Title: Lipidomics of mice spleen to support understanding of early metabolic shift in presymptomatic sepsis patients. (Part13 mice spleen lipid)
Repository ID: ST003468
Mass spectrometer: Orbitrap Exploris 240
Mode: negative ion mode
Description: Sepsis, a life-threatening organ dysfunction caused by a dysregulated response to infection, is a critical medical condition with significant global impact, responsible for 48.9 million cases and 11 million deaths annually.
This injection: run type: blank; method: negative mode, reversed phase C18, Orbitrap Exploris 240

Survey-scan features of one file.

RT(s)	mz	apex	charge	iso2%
721	634.762	2.2e4	-	-
721	528.863	2.2e4	-	-
721	593.853	2.1e4	-	-
724	255.770	3.1e4	-	-
724	544.839	2.8e4	-	-
724	277.821	2.2e4	-	-
725	712.774	2.7e4	-	-
725	248.849	2.4e4	-	-
725	258.819	2.2e4	-	-
726	219.950	2.3e4	-	-
727	544.185	2.2e4	-	-
727	216.937	2.6e4	-	-
727	305.900	2.1e4	-	-
728	514.164	2.1e4	-	-
729	201.822	2.4e4	-	-
729	241.882	2.4e4	-	-
729	702.808	2.4e4	-	-
729	213.870	2.1e4	-	-
729	277.821	3.0e4	-	-
729	460.875	2.6e4	-	-
729	379.935	2.1e4	-	-
730	272.959	2.8e4	-	-
730	203.060	2.7e4	-	-
731	278.908	5.8e4	-	-
731	520.832	3.2e4	-	-
731	216.781	2.2e4	-	-
732	541.839	2.5e4	-	-
733	774.809	3.9e4	-	-
733	514.833	2.9e4	-	-
733	718.783	2.6e4	-	-
733	506.133	2.3e4	-	-
733	359.871	2.7e4	-	-
735	267.848	2.8e4	-	-
735	201.941	2.3e4	-	-
735	354.913	2.3e4	-	-
735	582.818	3.1e4	-	-
735	625.803	3.0e4	-	-
735	650.800	2.4e4	-	-
735	706.759	2.4e4	-	-
735	257.955	2.2e4	-	-
736	564.830	3.2e4	-	-
736	353.200	2.3e4	-	-
737	323.900	3.2e4	-	-
737	250.145	3.1e4	-	-
737	206.966	3.0e4	-	-
737	617.226	2.9e4	-	-
737	343.910	2.7e4	-	-
737	517.112	2.5e4	-	-
737	780.760	2.5e4	-	-
737	221.851	2.4e4	-	-
737	526.848	2.2e4	-	-
738	500.845	2.8e4	-	-
739	302.899	3.0e4	-	-
739	712.774	2.9e4	-	-
739	244.849	2.8e4	-	-
739	671.798	2.2e4	-	-
739	687.775	2.8e4	-	-
739	312.857	2.7e4	-	-
740	628.807	3.8e4	-	-
740	432.857	2.2e4	-	-
741	213.870	2.6e4	-	-
742	712.838	2.6e4	-	-
743	267.848	2.4e4	-	-
743	588.820	2.3e4	-	-
743	262.893	2.2e4	-	-
743	212.946	2.2e4	-	-
743	324.882	2.3e4	-	-
743	211.949	2.2e4	-	-
744	319.889	4.0e4	-	-
744	299.919	3.4e4	-	-
744	718.785	2.4e4	-	-
745	626.253	2.1e4	-	-
745	420.841	5.7e4	-	-
745	482.811	3.7e4	-	-
745	488.828	3.2e4	-	-
745	687.774	3.0e4	-	-
746	227.796	5.8e4	-	-
746	550.799	3.9e4	-	-
746	618.785	3.6e4	-	-
746	508.817	3.2e4	-	-
746	441.892	2.2e4	-	-
746	323.997	2.2e4	-	-
747	329.085	2.6e4	-	-
747	784.764	2.2e4	-	-
747	299.905	2.3e4	-	-
748	283.856	5.3e4	-	-
748	233.915	2.7e4	-	-
748	424.843	2.7e4	-	-
748	203.978	2.6e4	-	-
748	291.884	2.2e4	-	-
748	309.895	2.2e4	-	-
749	551.800	2.2e4	-	-
749	764.779	2.2e4	-	-
751	836.778	2.5e4	-	-
751	354.913	2.3e4	-	-
751	544.841	2.2e4	-	-
753	393.171	2.8e4	-	-
753	574.177	2.5e4	-	-
753	328.904	2.3e4	-	-
753	528.864	2.1e4	-	-
